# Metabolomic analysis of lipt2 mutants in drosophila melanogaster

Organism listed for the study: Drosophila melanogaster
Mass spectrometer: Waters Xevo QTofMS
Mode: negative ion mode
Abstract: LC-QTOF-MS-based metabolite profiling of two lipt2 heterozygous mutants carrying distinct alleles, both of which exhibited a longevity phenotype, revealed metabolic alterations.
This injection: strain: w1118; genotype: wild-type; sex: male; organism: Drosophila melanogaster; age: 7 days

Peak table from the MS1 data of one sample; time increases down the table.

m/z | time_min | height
156.990 | 2.56 | 5.0e1
217.003 | 2.60 | 9.8e1
142.976 | 2.71 | 1.8e1
217.003 | 2.73 | 7.9e1
147.066 | 2.78 | 5.1e2
202.988 | 2.89 | 3.5e1
119.033 | 2.94 | 2.4e1
119.036 | 2.97 | 2.9e1
142.975 | 3.02 | 1.7e1
112.985 | 3.27 | 2.3e1
117.019 | 3.43 | 5.6e2
73.030 | 3.43 | 6.8e1
119.034 | 3.54 | 3.5e1
127.001 | 3.62 | 6.8e1
156.990 | 3.65 | 5.4e1
137.026 | 3.67 | 3.2e1
142.975 | 3.67 | 2.2e1
112.986 | 3.73 | 2.7e1
192.065 | 3.78 | 1.7e2
242.966 | 3.82 | 1.7e1
202.987 | 3.99 | 3.8e1
662.102 | 4.08 | 5.1e2
133.013 | 4.09 | 8.3e2
540.054 | 4.09 | 1.5e2
115.003 | 4.09 | 1.4e2
202.991 | 4.19 | 3.4e1
142.972 | 4.33 | 2.3e1
202.986 | 4.43 | 4.3e1
142.972 | 4.44 | 2.0e1
240.977 | 4.48 | 1.8e1
112.985 | 4.50 | 3.8e2
68.996 | 4.51 | 6.4e1
202.990 | 4.57 | 4.3e1
240.972 | 4.61 | 1.8e1
142.978 | 4.68 | 1.9e1
130.049 | 4.69 | 5.1e1
156.026 | 4.69 | 2.1e1
174.040 | 4.70 | 2.1e3
114.018 | 4.70 | 7.8e1
174.278 | 4.70 | 5.4e1
88.040 | 4.70 | 2.0e1
272.012 | 4.70 | 1.7e1
142.973 | 4.79 | 1.9e1
112.983 | 4.84 | 3.0e1
190.052 | 4.89 | 7.8e1
145.013 | 4.90 | 3.2e2
101.023 | 4.90 | 1.5e2
117.018 | 4.90 | 4.7e1
172.829 | 4.90 | 1.9e1
115.003 | 4.91 | 2.2e2
188.056 | 4.91 | 1.4e2
119.035 | 4.91 | 3.5e1
71.012 | 4.91 | 2.6e1
170.833 | 4.91 | 2.2e1
172.834 | 4.92 | 1.6e1
218.102 | 4.98 | 1.7e2
424.931 | 5.05 | 2.1e1
184.981 | 5.06 | 2.1e1
202.987 | 5.10 | 4.3e1
217.003 | 5.11 | 1.1e2
172.833 | 5.11 | 2.1e1
96.959 | 5.12 | 1.4e2
184.984 | 5.14 | 6.1e1
112.985 | 5.26 | 3.4e1
633.130 | 5.32 | 2.8e1
611.145 | 5.33 | 2.4e2
338.987 | 5.40 | 7.2e1
191.014 | 5.42 | 1.9e1
688.061 | 5.45 | 1.4e2
343.519 | 5.45 | 4.2e1
350.049 | 5.46 | 2.0e1
240.968 | 5.49 | 1.6e1
232.991 | 5.52 | 1.9e1
202.989 | 5.55 | 3.9e1
217.003 | 5.60 | 1.0e2
156.990 | 5.62 | 6.9e1
142.973 | 5.62 | 2.1e1
119.032 | 5.64 | 3.5e1
191.017 | 5.69 | 1.5e3
111.007 | 5.69 | 2.2e2
587.032 | 5.69 | 1.8e1
87.008 | 5.69 | 1.7e1
565.049 | 5.70 | 2.9e2
303.950 | 5.70 | 2.3e1
166.973 | 5.74 | 6.2e1
78.958 | 5.74 | 4.3e1
119.034 | 5.74 | 3.7e1
240.971 | 5.77 | 1.7e1
606.075 | 5.82 | 3.2e2
119.031 | 5.89 | 3.2e1
112.985 | 5.99 | 3.4e1
142.972 | 6.01 | 2.5e1
202.987 | 6.13 | 4.7e1
142.974 | 6.15 | 2.7e1
156.988 | 6.19 | 6.2e1
173.008 | 6.20 | 1.9e1
119.034 | 6.29 | 3.9e1
156.990 | 6.32 | 7.2e1
142.015 | 6.32 | 1.8e1
142.970 | 6.40 | 2.0e1
112.985 | 6.41 | 3.4e1
202.987 | 6.59 | 4.1e1
142.974 | 6.65 | 1.9e1
119.033 | 6.71 | 4.0e1
202.984 | 6.72 | 4.3e1
142.975 | 6.78 | 2.1e1
426.022 | 6.83 | 2.9e1
154.086 | 6.94 | 2.1e1
112.983 | 6.95 | 3.4e1
112.987 | 7.02 | 3.0e1
217.003 | 7.08 | 1.3e2
142.975 | 7.10 | 2.5e1
119.034 | 7.20 | 3.9e1
112.987 | 7.32 | 2.7e1
142.974 | 7.49 | 2.6e1
217.002 | 7.53 | 1.2e2
112.984 | 7.63 | 3.5e1
217.005 | 7.73 | 1.2e2
142.020 | 7.80 | 1.7e1
111.081 | 7.83 | 2.8e1
244.155 | 7.84 | 2.6e1
173.081 | 7.85 | 2.2e1
155.070 | 7.86 | 5.3e1
142.978 | 7.92 | 2.0e1
128.957 | 7.92 | 1.8e1
202.988 | 7.97 | 4.6e1
217.004 | 7.99 | 1.2e2
119.034 | 8.01 | 3.9e1
188.973 | 8.14 | 1.7e1
157.087 | 8.18 | 8.3e1
264.953 | 8.18 | 2.7e1
142.975 | 8.19 | 2.7e1
217.004 | 8.22 | 1.3e2
112.983 | 8.30 | 4.0e1
202.987 | 8.35 | 3.7e1
170.084 | 8.35 | 2.1e1
482.963 | 8.39 | 5.2e1
238.892 | 8.40 | 1.9e2
142.973 | 8.46 | 2.0e1
521.985 | 8.49 | 1.1e2
202.987 | 8.50 | 4.2e1
157.086 | 8.55 | 1.9e1
142.976 | 8.56 | 2.2e1
112.986 | 8.58 | 4.2e1
141.016 | 8.60 | 2.8e2
142.972 | 8.63 | 2.3e1
127.000 | 8.67 | 9.4e1
202.986 | 8.70 | 5.0e1
142.976 | 8.70 | 2.6e1
217.003 | 8.71 | 1.4e2
156.992 | 8.78 | 6.6e1
603.957 | 8.84 | 4.9e1
313.211 | 8.84 | 4.5e1
505.989 | 8.88 | 4.3e3
506.386 | 8.88 | 1.9e2
543.944 | 8.88 | 8.2e1
524.954 | 8.88 | 4.4e1
426.023 | 8.89 | 1.4e2
191.019 | 8.91 | 5.4e1
603.964 | 8.91 | 5.0e1
527.972 | 8.92 | 1.7e2
618.924 | 8.98 | 4.0e1
203.130 | 9.04 | 5.9e1
142.976 | 9.21 | 2.7e1
217.003 | 9.27 | 1.3e2
119.032 | 9.32 | 3.7e1
202.988 | 9.34 | 4.8e1
170.081 | 9.39 | 2.6e1
119.036 | 9.46 | 4.8e1
505.983 | 9.47 | 1.9e1
202.989 | 9.51 | 4.7e1
709.769 | 9.53 | 3.0e1
283.094 | 9.54 | 2.9e1
135.046 | 9.58 | 4.1e1
142.024 | 9.59 | 1.9e1
119.038 | 9.63 | 3.9e1
112.986 | 9.72 | 4.9e1
187.096 | 9.73 | 2.2e1
218.006 | 9.74 | 1.7e1
209.084 | 9.76 | 4.4e1
142.021 | 9.79 | 2.4e1
119.034 | 9.89 | 4.8e1
188.971 | 10.05 | 1.8e1
784.147 | 10.12 | 2.0e1
202.990 | 10.26 | 4.6e1
209.081 | 10.32 | 3.6e1
142.020 | 10.36 | 2.2e1
142.018 | 10.47 | 2.2e1
186.112 | 10.52 | 2.2e1
142.972 | 10.54 | 2.5e1
171.102 | 10.54 | 2.3e1
156.991 | 10.57 | 8.1e1
142.021 | 10.57 | 1.8e1
188.970 | 10.58 | 2.0e1
766.108 | 10.68 | 4.1e1
535.079 | 10.71 | 3.9e1
202.985 | 10.74 | 3.7e1
142.971 | 10.77 | 2.3e1
142.016 | 10.87 | 2.0e1
202.984 | 10.88 | 4.0e1
142.974 | 10.88 | 3.0e1
168.989 | 10.96 | 9.6e1
168.987 | 10.99 | 1.2e2
212.979 | 10.99 | 8.3e1
142.973 | 11.07 | 2.0e1
142.977 | 11.14 | 2.4e1
168.989 | 11.16 | 1.8e1
433.157 | 11.16 | 1.7e1
239.066 | 11.21 | 2.6e1
142.019 | 11.21 | 2.3e1
119.035 | 11.24 | 5.0e1
202.985 | 11.27 | 3.0e1
887.409 | 11.29 | 6.6e1
156.990 | 11.34 | 8.1e1
159.102 | 11.36 | 2.1e2
142.973 | 11.37 | 3.0e1
202.989 | 11.37 | 2.2e1
142.976 | 11.45 | 3.0e1
202.984 | 11.50 | 3.0e1
201.114 | 11.54 | 2.1e1
217.003 | 11.61 | 6.7e1
142.972 | 11.61 | 2.6e1
202.986 | 11.65 | 2.6e1
142.022 | 11.77 | 2.1e1
142.978 | 11.80 | 2.4e1
153.055 | 11.84 | 2.4e1
288.180 | 11.84 | 2.0e1
119.034 | 11.85 | 5.3e1
156.103 | 11.86 | 2.8e1
142.973 | 11.92 | 2.9e1
202.988 | 11.94 | 2.3e1
202.982 | 11.99 | 2.1e1
142.020 | 12.04 | 2.3e1
272.185 | 12.14 | 1.6e1
391.117 | 12.25 | 3.7e1
415.161 | 12.26 | 1.6e2
401.146 | 12.27 | 1.1e2
142.975 | 12.33 | 3.9e1
119.035 | 12.36 | 5.3e1
202.985 | 12.36 | 2.0e1
142.021 | 12.46 | 2.5e1
217.004 | 12.66 | 2.8e1
226.145 | 12.69 | 1.2e2
73.028 | 12.69 | 4.1e1
273.053 | 12.70 | 1.5e2
242.143 | 12.70 | 3.6e1
142.022 | 12.70 | 2.5e1
200.127 | 12.76 | 3.9e1
435.108 | 12.80 | 1.4e2
156.990 | 12.87 | 1.0e2
142.019 | 12.88 | 2.8e1
217.006 | 12.89 | 2.5e1
475.206 | 12.96 | 2.3e1
142.022 | 13.01 | 2.7e1
128.960 | 13.02 | 1.8e1
209.083 | 13.04 | 1.9e1
217.006 | 13.05 | 2.2e1
182.991 | 13.08 | 2.5e1
267.100 | 13.11 | 1.7e2
96.969 | 13.11 | 2.8e1
142.018 | 13.16 | 2.6e1
142.974 | 13.22 | 3.9e1
142.022 | 13.24 | 2.3e1
217.001 | 13.24 | 1.9e1
299.242 | 13.25 | 1.8e1
318.912 | 13.29 | 2.7e1
182.988 | 13.29 | 1.8e1
143.108 | 13.32 | 7.6e1
142.017 | 13.41 | 3.0e1
177.091 | 13.48 | 2.4e1
142.022 | 13.51 | 2.4e1
142.977 | 13.58 | 3.5e1
187.134 | 13.72 | 1.3e3
143.107 | 13.72 | 5.1e1
269.132 | 13.73 | 1.9e1
89.024 | 13.80 | 1.7e1
193.086 | 13.81 | 1.7e3
142.021 | 13.86 | 3.0e1
239.061 | 13.89 | 1.7e2
297.048 | 13.92 | 2.4e1
329.235 | 13.93 | 5.7e1
142.018 | 13.93 | 2.8e1
383.291 | 13.94 | 3.8e2
397.308 | 13.94 | 3.5e2
373.263 | 13.94 | 3.1e2
300.184 | 13.98 | 1.2e2
119.034 | 13.98 | 6.3e1
142.020 | 14.08 | 3.1e1
501.068 | 14.08 | 2.9e1
214.155 | 14.09 | 2.4e1
312.229 | 14.09 | 2.1e1
213.149 | 14.10 | 3.0e2
157.123 | 14.13 | 2.2e2
334.212 | 14.13 | 5.1e1
89.025 | 14.13 | 2.1e1
326.199 | 14.14 | 1.1e2
182.988 | 14.15 | 4.1e1
565.083 | 14.16 | 4.1e1
575.102 | 14.16 | 2.6e1
473.216 | 14.17 | 1.1e3
459.200 | 14.17 | 4.6e2
451.169 | 14.17 | 4.8e1
102.955 | 14.17 | 1.7e1
277.144 | 14.19 | 1.5e2
371.240 | 14.19 | 1.4e2
575.115 | 14.19 | 2.9e1
383.292 | 14.20 | 2.4e1
248.977 | 14.21 | 1.9e1
657.434 | 14.24 | 7.9e2
352.211 | 14.24 | 1.4e2
410.213 | 14.24 | 5.5e1
328.210 | 14.26 | 4.8e3
462.960 | 14.26 | 1.2e2
418.974 | 14.26 | 7.6e1
679.415 | 14.26 | 4.6e1
311.221 | 14.26 | 2.6e1
314.196 | 14.27 | 4.5e2
171.138 | 14.28 | 2.0e2
336.226 | 14.28 | 1.3e2
421.153 | 14.28 | 3.6e1
182.985 | 14.28 | 3.6e1
361.200 | 14.29 | 1.6e2
373.268 | 14.29 | 3.0e1
286.205 | 14.29 | 2.9e1
313.079 | 14.30 | 1.2e2
89.021 | 14.30 | 2.2e1
335.207 | 14.31 | 1.0e2
354.227 | 14.34 | 1.9e3
269.215 | 14.35 | 3.3e1
128.951 | 14.35 | 2.6e1
463.289 | 14.35 | 1.9e1
315.253 | 14.37 | 1.6e2
185.155 | 14.38 | 3.6e1
265.149 | 14.41 | 1.6e2
356.242 | 14.42 | 4.3e3
357.251 | 14.42 | 1.1e3
456.168 | 14.42 | 2.8e2
714.504 | 14.42 | 2.2e2
295.228 | 14.42 | 8.6e1
424.231 | 14.42 | 7.0e1
221.155 | 14.42 | 5.0e1
142.022 | 14.42 | 2.9e1
342.227 | 14.43 | 2.2e3
442.155 | 14.43 | 8.2e1
721.460 | 14.43 | 3.1e1
156.102 | 14.43 | 2.7e1
297.243 | 14.44 | 1.2e3
406.258 | 14.44 | 6.6e1
299.257 | 14.44 | 4.7e1
382.259 | 14.45 | 1.0e3
431.302 | 14.45 | 1.1e2
407.259 | 14.45 | 9.5e1
309.173 | 14.45 | 7.4e1
593.270 | 14.45 | 5.2e1
142.018 | 14.45 | 2.5e1
132.944 | 14.47 | 2.8e1
371.265 | 14.47 | 2.7e1
334.225 | 14.47 | 1.7e1
368.244 | 14.48 | 1.6e2
311.170 | 14.48 | 7.2e1
353.197 | 14.48 | 5.9e1
102.933 | 14.49 | 2.4e1
408.274 | 14.50 | 3.3e3
199.168 | 14.50 | 2.9e3
200.175 | 14.50 | 4.1e2
508.201 | 14.50 | 3.5e2
205.159 | 14.50 | 3.3e2
281.171 | 14.50 | 5.6e1
397.225 | 14.50 | 5.2e1
200.858 | 14.51 | 6.3e1
595.288 | 14.52 | 2.4e2
325.182 | 14.54 | 1.3e2
128.951 | 14.54 | 3.9e1
384.275 | 14.55 | 1.1e3
449.303 | 14.55 | 4.3e2
473.348 | 14.55 | 3.9e2
459.332 | 14.55 | 3.5e2
545.277 | 14.55 | 9.5e1
384.272 | 14.56 | 8.5e2
225.184 | 14.56 | 1.7e2
213.185 | 14.57 | 5.6e1
795.573 | 14.57 | 2.9e1
410.289 | 14.58 | 1.4e3
337.204 | 14.58 | 2.9e1
571.288 | 14.58 | 2.8e1
597.304 | 14.59 | 1.2e2
552.333 | 14.59 | 3.2e1
450.262 | 14.61 | 8.7e1
283.261 | 14.61 | 4.9e1
239.200 | 14.62 | 3.9e1
425.266 | 14.62 | 2.4e1
251.201 | 14.62 | 1.8e1
319.230 | 14.63 | 3.4e1
227.200 | 14.64 | 1.2e3
278.220 | 14.64 | 7.0e1
412.308 | 14.65 | 1.8e2
476.280 | 14.65 | 1.5e2
299.254 | 14.66 | 4.5e1
253.216 | 14.68 | 8.3e2
307.227 | 14.68 | 4.9e2
